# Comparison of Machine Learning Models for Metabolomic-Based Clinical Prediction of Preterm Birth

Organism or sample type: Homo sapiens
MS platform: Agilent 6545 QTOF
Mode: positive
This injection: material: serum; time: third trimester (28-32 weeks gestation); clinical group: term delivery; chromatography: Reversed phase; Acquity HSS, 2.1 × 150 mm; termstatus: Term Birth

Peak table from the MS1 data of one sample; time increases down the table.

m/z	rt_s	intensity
327.212	588	9.7e2
485.962	588	6.2e2
411.270	588	4.0e3
511.249	589	3.1e3
553.871	589	1.5e3
149.023	589	1.2e3
363.176	589	1.1e3
341.207	589	7.4e2
249.182	589	1.1e3
528.408	589	6.9e2
347.161	589	1.0e3
414.785	590	1.1e3
454.291	590	1.1e3
695.438	590	7.8e2
251.127	590	6.5e2
471.287	590	7.3e2
307.187	590	8.8e2
179.588	590	7.3e2
762.555	590	6.5e2
531.858	591	2.2e3
202.590	591	1.8e3
347.181	591	1.6e3
372.345	591	4.5e3
767.511	591	4.1e3
391.163	591	2.4e3
437.192	591	2.3e3
411.197	591	1.4e3
223.104	591	7.1e2
277.140	591	6.0e2
395.249	591	4.2e3
636.403	591	7.5e2
534.838	592	3.3e3
101.950	592	1.0e3
295.165	592	7.8e2
392.772	592	6.5e2
311.197	592	2.1e3
315.230	592	7.5e2
379.207	592	1.9e3
271.204	592	5.9e2
395.751	593	1.6e3
263.197	593	8.3e2
456.611	593	7.5e2
673.422	594	1.1e3
339.213	594	4.3e3
271.187	594	1.8e3
297.145	594	7.4e2
434.224	595	2.3e3
513.326	595	1.4e3
381.223	595	6.2e2
614.390	596	6.3e2
373.235	597	2.3e3
509.845	597	2.3e3
718.529	597	7.8e2
651.409	597	2.2e3
724.488	597	2.0e3
317.207	597	1.1e3
315.193	598	1.1e3
501.332	598	9.5e2
489.338	598	3.3e3
546.354	598	2.0e3
322.236	598	6.6e2
194.593	598	6.2e2
299.161	599	1.5e3
185.588	599	1.2e3
70.991	599	1.1e3
161.096	599	7.1e2
206.101	599	7.7e2
215.107	599	7.3e2
370.257	599	4.3e3
479.319	599	1.0e3
648.931	599	9.1e2
294.206	599	6.3e2
142.976	600	9.3e2
348.132	600	8.3e2
629.396	600	2.8e3
423.197	600	1.2e3
570.354	600	1.1e3
321.166	600	8.9e2
201.975	601	6.4e2
626.918	601	1.1e3
331.187	601	3.1e3
487.832	601	2.5e3
91.504	601	2.5e3
305.208	601	6.0e2
495.295	602	6.3e2
539.317	602	1.4e3
491.312	602	1.3e3
627.420	602	6.8e2
327.192	602	6.2e2
476.273	602	2.4e3
629.898	602	1.8e3
246.623	602	1.3e3
592.377	602	6.9e2
157.083	603	7.3e2
269.208	603	1.5e3
505.309	604	8.4e2
607.383	604	4.0e3
125.986	604	1.9e3
429.141	604	8.9e2
279.194	604	1.1e3
359.218	605	2.4e3
604.905	605	1.4e3
349.161	605	7.7e2
465.819	605	2.4e3
680.462	605	1.9e3
523.249	605	8.4e2
313.233	605	8.2e2
674.502	605	8.0e2
371.217	605	1.1e3
467.260	606	1.9e3
295.642	606	9.6e2
603.297	607	2.3e3
808.473	607	7.4e2
586.307	607	3.7e3
524.298	607	1.7e3
597.280	607	1.0e3
534.292	607	9.6e2
595.255	607	7.1e2
765.986	607	3.2e3
297.145	607	2.6e3
580.290	607	1.4e3
913.604	607	1.3e3
762.977	607	1.3e3
296.145	607	1.0e3
276.633	607	9.6e2
522.795	607	8.0e2
526.302	607	7.5e2
962.591	607	6.2e2
298.144	608	1.3e3
587.310	608	8.9e2
214.216	608	8.3e2
521.329	608	6.8e2
574.379	608	7.0e2
292.654	609	1.9e3
540.318	609	1.4e3
618.245	609	6.6e2
790.994	609	6.4e2
307.166	609	1.5e3
457.305	609	1.1e3
445.311	609	1.0e3
389.228	610	2.0e3
298.176	610	9.4e2
98.984	610	3.4e3
582.892	610	1.6e3
312.228	610	2.7e3
140.067	610	1.9e3
869.578	610	1.7e3
332.257	610	7.9e2
586.373	611	9.6e2
605.327	611	6.4e2
583.393	612	9.6e2
630.476	612	8.0e2
585.872	612	2.7e3
365.192	612	2.3e3
490.634	612	6.8e2
371.218	613	2.6e3
435.293	613	8.4e2
377.191	613	7.5e2
349.161	613	1.2e3
702.443	613	9.3e2
443.806	613	2.0e3
870.581	613	7.2e2
563.858	614	3.5e3
544.336	614	2.6e3
359.197	614	8.7e2
281.155	614	6.2e2
303.230	614	2.1e3
475.959	614	9.0e2
319.223	615	2.1e3
280.654	615	1.8e3
444.307	615	1.1e3
680.931	615	1.0e3
476.292	615	8.6e2
552.364	615	8.4e2
564.360	616	1.1e3
101.950	616	9.4e2
677.952	616	6.2e2
560.879	617	2.0e3
826.555	617	9.9e2
461.618	617	6.0e2
387.212	617	8.9e2
611.301	617	7.3e2
204.138	618	1.7e3
413.279	618	5.8e2
680.431	618	1.3e3
203.599	618	9.6e2
214.216	618	9.3e2
293.207	618	9.2e2
372.273	619	3.5e3
825.552	619	2.5e3
243.135	619	7.2e2
338.267	619	7.8e2
539.869	619	5.8e2
424.772	619	2.9e3
421.793	619	1.5e3
281.210	619	6.7e2
69.994	620	2.7e3
427.244	620	8.7e2
665.441	620	1.2e3
530.352	620	9.6e2
